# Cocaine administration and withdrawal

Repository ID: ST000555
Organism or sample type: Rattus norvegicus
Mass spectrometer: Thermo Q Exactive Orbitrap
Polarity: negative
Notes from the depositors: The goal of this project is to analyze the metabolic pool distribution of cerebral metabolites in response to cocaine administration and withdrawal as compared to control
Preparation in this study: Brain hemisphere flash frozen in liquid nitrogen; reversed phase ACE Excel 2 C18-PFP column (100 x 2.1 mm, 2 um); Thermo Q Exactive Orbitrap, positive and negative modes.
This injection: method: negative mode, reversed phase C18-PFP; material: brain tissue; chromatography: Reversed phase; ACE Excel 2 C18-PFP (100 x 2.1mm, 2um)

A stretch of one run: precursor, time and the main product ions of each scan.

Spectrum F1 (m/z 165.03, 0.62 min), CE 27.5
strong (>30%): 128.93 147.01
medium (5-30%): 74.98 165.01

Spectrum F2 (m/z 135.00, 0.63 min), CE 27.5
strong (>30%): 134.92
medium (5-30%): 74.94 117.03
weak (<5%): 88.95 90.94

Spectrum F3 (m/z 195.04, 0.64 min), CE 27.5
strong (>30%): 128.96 176.95
medium (5-30%): 158.90
weak (<5%): 99.02

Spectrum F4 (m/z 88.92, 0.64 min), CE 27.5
strong (>30%): 89.12
medium (5-30%): 88.18

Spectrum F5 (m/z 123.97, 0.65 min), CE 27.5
strong (>30%): 123.92

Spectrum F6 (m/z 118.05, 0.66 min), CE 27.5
strong (>30%): 118.10
weak (<5%): 73.93 88.97

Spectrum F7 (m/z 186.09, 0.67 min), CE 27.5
strong (>30%): 123.99 147.00 147.95 165.91 167.00 168.05
medium (5-30%): 90.97 92.05 92.98 116.03 117.09 118.07 121.91 122.91 135.01 146.23 148.99 155.06

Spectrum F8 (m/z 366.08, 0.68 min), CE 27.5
strong (>30%): 179.01
medium (5-30%): 142.94 161.00 183.95 185.10 186.09 276.15 281.06 306.06 307.26 320.91
weak (<5%): 180.11 214.00 216.07 277.17 280.33 304.04

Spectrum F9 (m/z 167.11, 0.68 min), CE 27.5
strong (>30%): 166.89
medium (5-30%): 123.91
weak (<5%): 122.95

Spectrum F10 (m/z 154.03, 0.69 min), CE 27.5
strong (>30%): 153.95
medium (5-30%): 136.02 137.04
weak (<5%): 93.10 108.13 108.99 110.12 118.08

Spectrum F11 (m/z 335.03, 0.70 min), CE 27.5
strong (>30%): 167.15

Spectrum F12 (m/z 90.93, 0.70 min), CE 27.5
strong (>30%): 91.10
weak (<5%): 58.93 71.12 89.02

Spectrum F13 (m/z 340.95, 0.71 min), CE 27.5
strong (>30%): 154.07 160.94 166.91 179.00
medium (5-30%): 220.33 221.09 250.05 280.83 298.11 323.18
weak (<5%): 101.08 112.97 118.90 130.92 143.01 148.87

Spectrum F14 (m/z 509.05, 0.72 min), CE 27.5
strong (>30%): 166.96

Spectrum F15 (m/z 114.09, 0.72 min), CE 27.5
strong (>30%): 114.08

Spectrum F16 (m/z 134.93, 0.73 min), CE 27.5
strong (>30%): 91.02
medium (5-30%): 135.08

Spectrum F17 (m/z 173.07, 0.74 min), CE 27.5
strong (>30%): 131.01
medium (5-30%): 155.98

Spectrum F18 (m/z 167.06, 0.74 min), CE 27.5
strong (>30%): 123.97 166.94
weak (<5%): 106.96 125.03

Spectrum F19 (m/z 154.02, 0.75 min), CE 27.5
strong (>30%): 154.10
medium (5-30%): 135.99 136.94
weak (<5%): 108.97 110.05 117.99

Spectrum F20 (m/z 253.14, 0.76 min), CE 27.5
strong (>30%): 101.01 118.97 142.97 160.89 178.92
medium (5-30%): 88.97 91.02 113.01 130.94 148.97 151.00

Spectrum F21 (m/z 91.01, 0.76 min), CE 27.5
strong (>30%): 90.91
weak (<5%): 59.02 70.99 89.03

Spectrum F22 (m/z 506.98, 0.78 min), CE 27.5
strong (>30%): 253.00

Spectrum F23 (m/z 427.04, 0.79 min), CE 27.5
strong (>30%): 173.06
weak (<5%): 131.03

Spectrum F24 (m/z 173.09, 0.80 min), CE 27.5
strong (>30%): 131.05 173.03
medium (5-30%): 155.02

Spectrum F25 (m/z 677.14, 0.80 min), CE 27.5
strong (>30%): 340.99 503.04
medium (5-30%): 424.92

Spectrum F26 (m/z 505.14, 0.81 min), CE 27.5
strong (>30%): 178.99 324.10 341.11 341.99
medium (5-30%): 160.96 180.06 221.00 222.05 280.98 323.14 325.09 425.29 426.01 444.13 485.98
weak (<5%): 162.08 282.01 342.97

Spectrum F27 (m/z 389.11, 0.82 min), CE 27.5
strong (>30%): 164.95 285.05 372.02
medium (5-30%): 328.01

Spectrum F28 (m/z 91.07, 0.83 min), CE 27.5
strong (>30%): 90.93
medium (5-30%): 58.96 70.88
weak (<5%): 88.92

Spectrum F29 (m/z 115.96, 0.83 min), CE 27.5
strong (>30%): 116.16

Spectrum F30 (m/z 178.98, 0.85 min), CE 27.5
strong (>30%): 135.90 178.96
weak (<5%): 137.01 161.04

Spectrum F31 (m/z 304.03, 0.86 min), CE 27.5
strong (>30%): 224.07
medium (5-30%): 109.97 222.07 225.00

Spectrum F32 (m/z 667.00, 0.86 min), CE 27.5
strong (>30%): 340.92 503.01 503.97
medium (5-30%): 323.03 342.04 424.82 425.80 545.21 546.17 587.08 588.13 604.86 605.97
weak (<5%): 221.13 324.12

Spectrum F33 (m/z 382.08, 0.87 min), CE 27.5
strong (>30%): 206.00 249.99
medium (5-30%): 133.96 207.02 266.05
weak (<5%): 114.90 363.97

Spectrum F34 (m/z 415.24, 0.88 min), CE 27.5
strong (>30%): 179.04 253.07 261.93
medium (5-30%): 143.11 161.03 219.00 221.05 235.08 262.99 280.93 340.92
weak (<5%): 130.95 254.09 323.24

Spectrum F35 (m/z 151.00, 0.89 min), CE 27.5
strong (>30%): 151.11
weak (<5%): 107.99

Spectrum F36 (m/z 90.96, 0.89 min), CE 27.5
strong (>30%): 90.90
medium (5-30%): 59.05 70.97
weak (<5%): 88.91

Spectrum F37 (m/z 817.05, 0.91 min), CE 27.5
strong (>30%): 665.07
medium (5-30%): 341.02 502.94 545.27 587.07 604.40 605.11

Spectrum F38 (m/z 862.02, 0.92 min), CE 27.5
strong (>30%): 665.05
medium (5-30%): 340.95 503.07 545.32 586.85 605.07
weak (<5%): 323.21 424.72

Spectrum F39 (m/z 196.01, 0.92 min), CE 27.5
strong (>30%): 135.03 151.96 178.94
medium (5-30%): 134.05

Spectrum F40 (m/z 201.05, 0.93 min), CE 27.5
strong (>30%): 155.97

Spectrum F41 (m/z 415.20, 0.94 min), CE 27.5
strong (>30%): 178.94 218.04 221.06
medium (5-30%): 142.94 160.96 178.33 180.10 235.01 252.97 262.83 280.70 323.04 340.87 354.43 396.14
weak (<5%): 216.90 219.06 293.04

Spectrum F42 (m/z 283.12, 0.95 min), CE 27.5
strong (>30%): 150.92

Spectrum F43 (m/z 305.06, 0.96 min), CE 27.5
strong (>30%): 110.93

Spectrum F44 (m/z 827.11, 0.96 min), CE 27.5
strong (>30%): 323.09 503.01 586.97 665.01 749.13
medium (5-30%): 340.98 545.31 604.94 707.15 767.09 809.12
weak (<5%): 424.91

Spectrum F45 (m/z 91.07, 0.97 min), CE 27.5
strong (>30%): 90.96
medium (5-30%): 59.02 71.01
weak (<5%): 88.89

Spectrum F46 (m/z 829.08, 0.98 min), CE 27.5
strong (>30%): 502.98 664.97
medium (5-30%): 323.11 340.91 504.04 545.18 587.05 588.10 604.95 605.95 666.13 707.15 749.13 766.97
weak (<5%): 424.91 708.23 768.10

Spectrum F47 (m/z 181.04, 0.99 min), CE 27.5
strong (>30%): 137.96 180.97
weak (<5%): 121.95 136.88 139.04

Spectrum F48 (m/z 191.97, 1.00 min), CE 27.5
strong (>30%): 148.05

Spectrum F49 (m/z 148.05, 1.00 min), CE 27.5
strong (>30%): 147.98
medium (5-30%): 119.00 119.99
weak (<5%): 92.05 104.06 106.00 120.93 130.11 145.99

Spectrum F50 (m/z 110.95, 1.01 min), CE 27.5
strong (>30%): 110.94
weak (<5%): 110.09

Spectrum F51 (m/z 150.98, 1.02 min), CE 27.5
strong (>30%): 50.21 99.95 150.88

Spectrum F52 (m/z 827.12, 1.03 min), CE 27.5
strong (>30%): 503.16 665.06 748.96
medium (5-30%): 340.99 383.23 443.04 485.07 587.01 707.32 766.94
weak (<5%): 502.53 545.22 604.86

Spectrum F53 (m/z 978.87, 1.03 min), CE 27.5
strong (>30%): 827.01
medium (5-30%): 323.22 502.82 664.90 707.12 766.80
weak (<5%): 586.87

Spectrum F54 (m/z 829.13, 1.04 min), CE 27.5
strong (>30%): 502.94 504.14 665.09 666.06 750.06
medium (5-30%): 323.10 324.19 341.00 442.75 586.98 587.92 604.88 605.96 707.27 708.36 749.08 766.99 768.06

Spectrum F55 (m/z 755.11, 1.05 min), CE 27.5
strong (>30%): 408.02
medium (5-30%): 273.07 409.14 426.07

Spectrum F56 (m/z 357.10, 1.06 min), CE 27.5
strong (>30%): 277.15
medium (5-30%): 278.08

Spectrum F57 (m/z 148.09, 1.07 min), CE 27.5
strong (>30%): 147.97
medium (5-30%): 100.15 129.01
weak (<5%): 85.09 91.80 101.01 104.18 119.06 119.98 130.02 131.16

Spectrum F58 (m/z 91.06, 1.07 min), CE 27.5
strong (>30%): 91.04
medium (5-30%): 58.98 71.01
weak (<5%): 88.95

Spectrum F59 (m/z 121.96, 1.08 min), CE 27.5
strong (>30%): 121.96
medium (5-30%): 77.89
weak (<5%): 77.05

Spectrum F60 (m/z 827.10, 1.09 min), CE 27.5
strong (>30%): 503.01 665.09 748.99
medium (5-30%): 340.95 442.86 545.28 587.06 604.92 707.27 766.89
weak (<5%): 424.88
